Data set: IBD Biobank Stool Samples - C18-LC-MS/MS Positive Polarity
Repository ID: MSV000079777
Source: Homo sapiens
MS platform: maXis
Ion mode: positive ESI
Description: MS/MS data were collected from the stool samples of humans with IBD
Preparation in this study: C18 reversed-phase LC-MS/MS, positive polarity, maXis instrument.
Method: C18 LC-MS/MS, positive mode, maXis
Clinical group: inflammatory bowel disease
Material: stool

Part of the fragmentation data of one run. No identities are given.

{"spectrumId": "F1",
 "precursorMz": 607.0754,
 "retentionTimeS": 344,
 "productMz": [102.0757,117.1002,124.0906,131.0747,133.0966,134.0998,144.0880,146.1051,155.1113,166.1030,168.1201,175.1088,177.1257,178.1287,188.1183,196.1017,199.1410,210.1335,221.1563,232.1471,437.2740],
 "y": [28,4,24,5,100,7,33,15,14,26,6,5,64,6,12,5,5,9,17,5,5]}

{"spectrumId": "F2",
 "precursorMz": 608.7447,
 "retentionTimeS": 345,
 "productMz": [102.0753,113.0666,117.1002,124.0897,131.0796,133.0960,134.0992,144.0870,146.1042,155.1107,166.1018,168.1190,175.1078,177.1253,221.1541],
 "y": [46,5,5,27,5,100,7,11,22,15,6,6,5,55,8]}

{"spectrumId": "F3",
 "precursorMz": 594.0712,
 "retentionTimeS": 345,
 "productMz": [102.0750,111.0820,117.0995,124.0895,131.0791,133.0956,134.0993,144.0867,146.1037,155.1104,166.1020,168.1193,175.1103,177.1245,178.1289,221.1541,343.1877],
 "y": [54,4,5,36,6,100,5,7,17,20,7,5,5,51,5,6,8]}

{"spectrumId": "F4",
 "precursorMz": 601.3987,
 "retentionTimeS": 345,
 "productMz": [102.0745,124.0899,131.0815,133.0957,134.0990,144.0865,146.1046,155.1099,159.1116,166.1011,168.1187,177.1244,190.1354,199.1083,199.1387,210.1285,221.1539,265.1871,305.1805,331.1941,349.2113,393.2408,437.2682,481.3004,525.3225,569.3502,599.3783,599.7069],
 "y": [31,25,5,100,10,30,19,13,5,19,8,49,5,5,5,6,18,6,6,5,7,10,6,7,5,6,7,7]}

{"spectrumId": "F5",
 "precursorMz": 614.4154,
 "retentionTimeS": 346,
 "productMz": [102.0752,117.1001,124.0901,131.0791,133.0958,134.0995,144.0870,146.1040,155.1095,166.1017,168.1192,175.1084,177.1252,178.1285,188.1169,190.1333,210.1317,219.1400,221.1552,265.1831,349.2091,393.2384,437.2680,481.2983,525.3286,569.3546],
 "y": [41,4,27,7,100,10,32,22,16,21,9,5,69,5,13,4,4,4,25,6,5,8,5,5,5,6]}

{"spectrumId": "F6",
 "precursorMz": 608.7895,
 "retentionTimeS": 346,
 "productMz": [102.0826,111.0884,124.0984,131.0894,133.1050,134.1083,144.0977,146.1142,155.1204,168.1302,177.1374,221.1701],
 "y": [50,4,30,6,100,8,7,22,18,4,39,7]}

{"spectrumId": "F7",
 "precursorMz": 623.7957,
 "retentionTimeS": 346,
 "productMz": [102.0821,111.0893,124.0980,131.0878,133.1050,134.1079,144.0972,146.1138,155.1212,166.1131,168.1312,175.1218,177.1372,178.1404,188.1293,199.1523,221.1694,540.0820,622.1178],
 "y": [41,4,31,5,100,7,13,25,21,9,6,6,50,5,5,4,11,7,35]}

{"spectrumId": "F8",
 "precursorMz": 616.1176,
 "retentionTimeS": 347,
 "productMz": [102.0819,117.1085,124.0980,131.0887,133.1050,134.1089,144.0977,146.1140,155.1214,159.1228,166.1133,168.1301,175.1210,177.1375,178.1402,188.1293,221.1693,243.1532,265.2008,349.2336,393.2672,437.2970,481.3341,525.3597,569.3945,613.4306,614.0920,614.4320],
 "y": [29,5,36,7,100,7,37,17,18,5,22,8,4,66,9,8,21,6,7,9,7,6,8,5,6,5,7,8]}

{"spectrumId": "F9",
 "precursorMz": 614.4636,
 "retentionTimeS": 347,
 "productMz": [89.0709,102.0822,117.1072,124.0981,131.0888,133.1047,134.1079,144.0973,146.1150,155.1210,166.1128,168.1308,175.1197,177.1366,188.1305,196.1115,199.1211,221.1692,265.2029,309.2360,331.2199,349.2356,375.2526,393.2638,437.3022,481.3292,525.3597,569.3989],
 "y": [5,34,5,30,8,100,6,28,27,21,20,7,5,73,11,6,5,15,4,4,5,6,6,7,11,6,4,5]}

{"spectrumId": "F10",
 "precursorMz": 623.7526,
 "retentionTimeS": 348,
 "productMz": [102.0740,111.0798,124.0884,131.0771,133.0947,134.0976,144.0854,146.1024,155.1087,166.1013,168.1173,175.1067,177.1233,221.1526,540.0390,622.0686],
 "y": [46,4,30,5,100,6,6,20,15,4,5,5,46,9,7,43]}

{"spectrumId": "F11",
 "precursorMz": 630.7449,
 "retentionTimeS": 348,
 "productMz": [102.0738,113.0673,117.0993,124.0879,131.0784,133.0944,134.0965,144.0859,146.1022,155.1083,166.0998,168.1167,175.1083,177.1235,188.1147,190.1324,221.1519,265.1830,305.1767,349.2072,393.2324,437.2610,481.2909,525.3237,569.3495,613.3823,628.7253,629.0566],
 "y": [35,7,7,36,7,100,8,34,17,16,24,7,7,69,11,7,20,7,5,6,6,6,6,7,7,5,11,7]}

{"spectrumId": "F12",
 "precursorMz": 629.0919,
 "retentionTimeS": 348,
 "productMz": [102.0737,111.0792,124.0883,131.0779,133.0944,144.0862,146.1032,155.1083,166.0998,168.1179,175.1063,177.1231,188.1155,190.1309,199.1377,221.1518,232.1438,265.1831,305.1794,309.2136,349.2036,393.2318,435.2477,437.2667,481.2922,525.3177,569.3484,613.3757],
 "y": [37,7,30,10,100,32,28,17,21,11,8,71,11,6,5,17,5,7,5,4,8,7,4,9,7,4,7,5]}

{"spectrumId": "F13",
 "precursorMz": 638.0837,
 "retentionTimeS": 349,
 "productMz": [102.0740,111.0807,113.0667,117.0981,124.0886,131.0777,133.0946,134.0974,144.0859,146.1027,155.1090,166.1004,168.1176,175.1065,177.1234,178.1263,199.1380,221.1524],
 "y": [43,5,4,6,33,6,100,6,7,20,21,6,7,6,58,5,4,9]}

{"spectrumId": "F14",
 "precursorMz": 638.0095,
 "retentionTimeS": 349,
 "productMz": [102.0605,111.0647,117.0831,124.0719,131.0604,133.0769,134.0800,144.0674,146.0834,155.0878,166.0792,168.0941,175.0831,177.1000,221.1225],
 "y": [41,4,5,33,4,100,5,8,20,18,5,4,5,45,8]}

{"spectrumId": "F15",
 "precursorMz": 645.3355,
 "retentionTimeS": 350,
 "productMz": [102.0604,113.0521,117.0830,124.0715,131.0609,133.0767,134.0809,144.0668,146.0830,155.0877,166.0774,168.0949,175.0842,177.0994,178.1021,188.0895,199.0788,199.1114,210.1026,221.1231,349.1571,393.1798,437.2066,481.2307,525.2557,569.2730,643.3132,643.6429],
 "y": [36,4,6,29,5,100,8,27,22,19,20,8,8,57,8,10,4,5,6,19,5,6,6,7,4,5,7,8]}

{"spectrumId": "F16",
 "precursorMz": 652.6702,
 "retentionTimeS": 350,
 "productMz": [102.0606,111.0647,117.0828,124.0721,131.0598,133.0769,134.0797,144.0667,146.0836,155.0879,166.0780,168.0943,175.0839,177.0999,178.1031,188.0899,199.1118,221.1225],
 "y": [51,4,4,34,6,100,8,9,20,21,5,5,5,53,4,4,5,8]}

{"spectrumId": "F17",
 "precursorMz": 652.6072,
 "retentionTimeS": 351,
 "productMz": [102.0487,111.0521,117.0693,124.0573,131.0455,133.0611,134.0641,144.0492,146.0662,155.0697,166.0578,168.0749,175.0635,177.0790,221.0969],
 "y": [47,4,5,33,6,100,5,5,21,21,6,5,6,45,9]}

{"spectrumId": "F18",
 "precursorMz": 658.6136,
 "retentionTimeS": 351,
 "productMz": [102.0487,117.0693,124.0579,131.0432,133.0611,134.0646,144.0493,146.0661,155.0697,166.0592,168.0751,175.0634,177.0788,178.0813,188.0683,199.0876,210.0762,221.0963,265.1123,349.1167,393.1346,437.1521,481.1739,569.2077,613.2305],
 "y": [32,7,27,4,100,6,31,20,14,21,12,5,70,6,13,7,6,16,4,5,6,7,5,5,4]}

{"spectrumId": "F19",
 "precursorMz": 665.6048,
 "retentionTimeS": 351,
 "productMz": [102.0484,117.0701,124.0577,131.0443,133.0611,134.0636,144.0497,146.0664,155.0700,166.0584,168.0749,175.0623,177.0794,178.0828,188.0673,199.0868,221.0965],
 "y": [37,5,38,7,100,6,12,25,24,11,7,5,65,6,6,6,12]}

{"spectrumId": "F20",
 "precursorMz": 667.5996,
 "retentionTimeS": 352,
 "productMz": [102.0486,111.0511,117.0682,124.0570,131.0446,133.0613,134.0633,144.0496,146.0663,155.0697,166.0588,168.0746,175.0634,177.0792,178.0818,188.0683,199.0866,221.0965],
 "y": [43,4,4,34,5,100,7,10,22,21,11,6,6,57,5,5,4,11]}

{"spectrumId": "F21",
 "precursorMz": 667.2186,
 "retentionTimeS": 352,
 "productMz": [102.0392,117.0582,124.0458,131.0331,133.0491,134.0517,144.0364,146.0521,155.0554,166.0437,168.0590,175.0469,177.0627,178.0645,188.0494,199.0691,221.0758],
 "y": [48,5,33,5,100,6,9,19,21,5,5,6,49,4,4,5,11]}

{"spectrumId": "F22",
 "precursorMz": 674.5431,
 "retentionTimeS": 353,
 "productMz": [102.0393,117.0584,124.0463,131.0333,133.0485,134.0525,144.0364,146.0524,155.0551,166.0438,168.0589,175.0475,177.0626,178.0654,188.0505,190.0656,199.0686,210.0577,221.0759,265.0907,393.0980,437.1110,481.1271,569.1532,613.1740,657.1840,672.5180,672.8507],
 "y": [27,4,28,5,100,6,42,19,19,24,9,7,67,5,12,5,6,6,18,6,6,5,8,5,4,4,9,6]}

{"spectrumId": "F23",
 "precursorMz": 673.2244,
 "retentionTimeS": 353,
 "productMz": [102.0393,124.0452,131.0332,133.0488,134.0510,144.0370,146.0531,155.0563,166.0430,168.0604,175.0472,177.0627,178.0658,188.0497,199.0695,210.0571,221.0757,265.0915,349.0845,393.1001,437.1145,481.1256,569.1524],
 "y": [28,32,6,100,5,32,23,17,20,5,6,65,9,13,6,5,16,4,5,5,4,5,5]}

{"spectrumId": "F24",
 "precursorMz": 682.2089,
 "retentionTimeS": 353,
 "productMz": [102.0392,117.0583,124.0458,131.0333,133.0490,134.0522,144.0361,146.0524,155.0555,166.0430,168.0596,175.0463,177.0629,178.0653,188.0507,199.0688,210.0589,221.0757,265.0901],
 "y": [33,5,34,6,100,5,13,21,19,10,5,6,51,6,7,6,4,13,4]}

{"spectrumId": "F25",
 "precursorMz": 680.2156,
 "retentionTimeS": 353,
 "productMz": [102.0392,111.0410,117.0583,124.0459,131.0324,133.0489,134.0514,144.0360,146.0528,155.0555,166.0429,168.0592,175.0470,177.0624,178.0655,188.0495,199.0699,221.0764],
 "y": [33,4,5,35,5,100,7,13,20,23,9,6,6,54,4,5,5,12]}

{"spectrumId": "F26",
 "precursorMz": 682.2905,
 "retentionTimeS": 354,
 "productMz": [102.0490,117.0699,124.0582,131.0446,133.0619,134.0654,144.0507,146.0675,155.0710,166.0590,168.0764,175.0639,177.0801,199.0886,221.0983],
 "y": [38,5,32,5,100,6,9,23,22,7,5,5,47,5,8]}

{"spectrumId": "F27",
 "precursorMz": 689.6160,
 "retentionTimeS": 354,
 "productMz": [102.0492,117.0693,124.0586,131.0468,133.0616,134.0647,144.0501,146.0677,155.0708,166.0594,168.0759,175.0637,177.0797,178.0830,188.0680,190.0851,199.0886,210.0789,221.0974,265.1162,393.1361,437.1565,481.1733,657.2507,687.2589,687.5914],
 "y": [29,4,28,7,100,7,29,19,18,20,9,7,61,6,9,4,5,6,15,6,6,5,5,5,5,7]}

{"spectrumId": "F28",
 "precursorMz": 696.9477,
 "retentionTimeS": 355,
 "productMz": [102.0490,117.0698,124.0583,131.0451,133.0619,134.0647,144.0499,146.0673,155.0705,166.0599,168.0763,175.0633,177.0801,188.0683,199.0885,221.0982],
 "y": [43,5,36,6,100,8,13,26,23,11,7,8,55,8,7,11]}

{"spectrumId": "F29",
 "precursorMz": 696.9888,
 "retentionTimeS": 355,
 "productMz": [102.0528,111.0566,117.0742,124.0626,131.0511,133.0668,134.0696,144.0558,146.0722,155.0764,166.0654,168.0814,175.0699,177.0867,178.0876,199.0958,221.1058],
 "y": [44,6,5,40,6,100,7,8,23,21,8,9,6,53,6,6,12]}

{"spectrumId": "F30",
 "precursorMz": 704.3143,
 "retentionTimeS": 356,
 "productMz": [102.0522,117.0739,124.0626,131.0508,133.0668,134.0698,144.0556,146.0726,155.0760,166.0660,168.0820,175.0708,177.0860,178.0890,188.0750,190.0923,199.0962,210.0844,221.1058,265.1260,393.1504,437.1722,481.1957,525.2153,569.2258,613.2488,702.2903],
 "y": [22,4,25,9,100,5,38,20,14,27,10,7,55,5,13,6,6,7,16,5,7,5,4,4,5,4,7]}

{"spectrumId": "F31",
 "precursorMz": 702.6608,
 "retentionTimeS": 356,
 "productMz": [102.0523,117.0740,124.0626,131.0506,133.0665,134.0695,144.0552,146.0727,155.0753,166.0648,168.0823,175.0697,177.0864,178.0887,188.0755,190.0931,199.0959,210.0861,221.1053,232.0938,265.1245,331.1232,349.1361,393.1529,437.1736,481.1914,613.2561,657.2649],
 "y": [29,7,26,8,100,7,33,27,16,22,11,6,64,7,12,5,8,8,17,9,7,5,4,5,6,5,5,5]}

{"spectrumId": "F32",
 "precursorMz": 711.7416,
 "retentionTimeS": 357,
 "productMz": [102.0640,115.0722,117.0868,124.0766,131.0653,133.0814,134.0848,144.0722,146.0887,155.0936,166.0843,168.1000,175.0894,177.1065,178.1090,188.0965,199.1175,221.1313],
 "y": [40,4,5,37,7,100,6,9,23,21,7,6,7,56,5,5,5,12]}

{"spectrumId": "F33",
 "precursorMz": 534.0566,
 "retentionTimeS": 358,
 "productMz": [102.0640,111.0696,124.0759,131.0653,133.0815,134.0853,146.0887,155.0932,168.1003,175.0892,177.1060,178.1080,221.1318],
 "y": [50,5,37,6,100,6,23,9,5,4,44,4,7]}

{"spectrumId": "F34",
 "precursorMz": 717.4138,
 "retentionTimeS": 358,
 "productMz": [102.0641,117.0878,124.0765,131.0646,133.0814,134.0823,144.0713,146.0886,149.0815,155.0935,166.0845,168.1002,175.0899,177.1060,178.1090,188.0965,190.1120,199.1187,210.1095,221.1306,232.1195,254.1311,265.1543,349.1680,393.1937,437.2196,569.2959,701.3664],
 "y": [32,7,33,6,100,11,37,25,4,24,23,11,9,80,6,20,5,8,9,16,5,4,5,6,4,4,4,4]}

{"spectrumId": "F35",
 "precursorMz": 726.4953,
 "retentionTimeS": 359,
 "productMz": [102.0752,113.0682,117.1004,124.0901,131.0798,133.0961,134.0989,144.0876,146.1048,155.1102,166.1019,168.1183,175.1089,177.1253,178.1296,188.1166,199.1402,221.1547],
 "y": [37,5,5,36,7,100,6,11,20,23,7,7,8,55,4,6,5,11]}

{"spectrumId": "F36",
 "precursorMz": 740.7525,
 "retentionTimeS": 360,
 "productMz": [102.0636,111.0693,113.0554,117.0865,124.0756,131.0640,133.0810,134.0837,144.0702,146.0880,155.0931,166.0827,168.1005,175.0891,177.1057,178.1078,188.0945,199.1177,221.1299],
 "y": [36,5,5,6,33,9,100,7,9,29,20,7,7,7,58,6,7,6,12]}

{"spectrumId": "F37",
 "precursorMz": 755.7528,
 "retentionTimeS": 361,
 "productMz": [102.0636,113.0558,117.0870,124.0760,131.0643,133.0808,134.0845,144.0706,146.0881,155.0928,159.0950,166.0837,168.1005,175.0888,177.1053,178.1097,188.0947,199.1172,221.1292,265.1541],
 "y": [33,5,5,37,6,100,6,14,24,24,4,9,9,6,59,6,6,8,14,5]}

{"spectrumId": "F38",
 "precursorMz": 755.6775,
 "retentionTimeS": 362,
 "productMz": [102.0519,111.0566,117.0735,124.0621,131.0499,133.0659,134.0694,144.0554,146.0711,155.0758,159.0757,166.0645,168.0816,175.0697,177.0853,178.0884,188.0748,199.0946,221.1037,265.1232],
 "y": [33,5,9,39,5,100,5,13,26,24,5,8,9,9,65,5,5,10,14,5]}

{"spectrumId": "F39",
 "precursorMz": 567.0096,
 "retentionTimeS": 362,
 "productMz": [102.0521,111.0559,117.0731,124.0619,131.0491,133.0659,134.0696,144.0538,146.0715,155.0753,159.0768,168.0813,175.0687,177.0851,221.1050],
 "y": [57,8,5,40,4,100,7,4,26,19,4,5,5,56,9]}

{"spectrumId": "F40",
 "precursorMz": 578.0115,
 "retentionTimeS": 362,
 "productMz": [102.0525,111.0562,117.0726,124.0619,131.0492,133.0660,134.0688,146.0715,155.0756,168.0809,175.0683,177.0854,221.1050],
 "y": [52,5,6,45,6,100,5,25,19,5,5,53,8]}

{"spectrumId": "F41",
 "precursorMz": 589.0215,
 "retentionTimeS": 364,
 "productMz": [102.0531,111.0559,124.0628,131.0500,133.0669,134.0696,146.0727,155.0766,168.0828,175.0704,177.0866,221.1055,348.1555,406.1522,421.1744,464.1504,465.1569,466.1628],
 "y": [47,5,35,6,100,7,22,14,4,5,41,6,6,5,5,20,18,8]}

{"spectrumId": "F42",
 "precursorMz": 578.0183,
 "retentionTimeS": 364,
 "productMz": [102.0531,111.0564,117.0737,124.0626,131.0490,133.0667,134.0698,146.0721,155.0766,168.0830,177.0862,221.1054],
 "y": [46,5,6,45,5,100,6,24,17,6,41,6]}

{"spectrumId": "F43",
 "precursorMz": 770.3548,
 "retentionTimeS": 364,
 "productMz": [102.0528,113.0427,117.0746,124.0627,131.0506,133.0663,134.0695,144.0551,146.0718,155.0765,166.0659,168.0815,175.0710,177.0865,178.0883,188.0754,199.0958,219.0904,221.1063,265.1254],
 "y": [37,6,7,27,8,100,7,9,26,22,8,8,7,58,5,5,9,5,12,5]}

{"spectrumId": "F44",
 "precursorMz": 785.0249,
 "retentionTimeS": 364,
 "productMz": [102.0527,117.0735,124.0626,131.0501,133.0667,134.0701,144.0555,146.0726,155.0760,159.0777,166.0661,168.0822,175.0704,177.0862,178.0892,188.0750,199.0959,221.1054,265.1257],
 "y": [37,7,39,5,100,7,11,25,25,5,5,10,8,65,7,5,8,15,4]}

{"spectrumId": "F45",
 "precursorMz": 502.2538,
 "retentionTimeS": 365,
 "productMz": [131.0749,171.1036,172.1058,233.0986,262.1376,466.2383,467.2402,468.2426,484.2464,485.2488,502.2570],
 "y": [10,44,6,6,9,100,37,6,66,18,39]}

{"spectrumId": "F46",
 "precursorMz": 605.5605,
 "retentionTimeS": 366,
 "productMz": [102.0591,117.0816,124.0702,131.0569,133.0750,134.0772,144.0645,146.0816,155.0858,166.0757,168.0924,175.0799,177.0972,178.0996,188.0875,190.1042,221.1204,349.1561,393.1768,437.2004,481.2215,569.2681],
 "y": [51,5,46,5,100,6,20,25,15,10,10,6,57,6,6,4,11,5,5,6,5,4]}

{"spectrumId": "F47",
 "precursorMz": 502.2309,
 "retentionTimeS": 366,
 "productMz": [129.0522,131.0682,143.0659,171.0948,172.0969,233.0859,250.1250,262.1239,466.2152,467.2162,468.2178,484.2220,485.2232,486.2257,502.2295],
 "y": [6,21,4,60,10,11,5,17,100,71,10,80,30,6,43]}

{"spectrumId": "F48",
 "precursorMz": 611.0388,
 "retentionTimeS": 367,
 "productMz": [102.0535,111.0574,117.0751,124.0639,131.0515,133.0679,134.0712,146.0738,155.0779,168.0829,175.0721,177.0878,178.0914,221.1076],
 "y": [56,5,5,38,5,100,7,24,16,5,6,43,5,5]}

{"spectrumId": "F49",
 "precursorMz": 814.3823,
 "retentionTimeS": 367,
 "productMz": [102.0536,117.0751,124.0633,131.0520,133.0677,134.0704,144.0567,146.0737,155.0776,159.0792,168.0837,175.0719,177.0880,178.0914,199.0976,219.0918,221.1076],
 "y": [36,8,38,6,100,6,4,25,21,4,10,10,52,5,9,4,14]}

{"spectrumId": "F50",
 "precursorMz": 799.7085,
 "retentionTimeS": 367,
 "productMz": [102.0536,113.0432,117.0746,124.0636,131.0521,133.0674,134.0690,146.0736,155.0777,168.0845,175.0725,177.0874,178.0926,199.0983,221.1078],
 "y": [37,5,6,40,7,100,9,22,22,9,5,50,5,7,14]}

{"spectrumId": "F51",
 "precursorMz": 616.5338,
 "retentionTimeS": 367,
 "productMz": [102.0537,124.0630,131.0509,133.0679,134.0699,137.0472,144.0580,146.0743,155.0772,159.0793,166.0685,168.0845,175.0698,177.0882,178.0919,199.0958,221.1087,437.1787,481.1960,569.2406],
 "y": [40,34,7,100,6,4,17,25,17,6,12,10,6,54,4,5,15,6,5,4]}
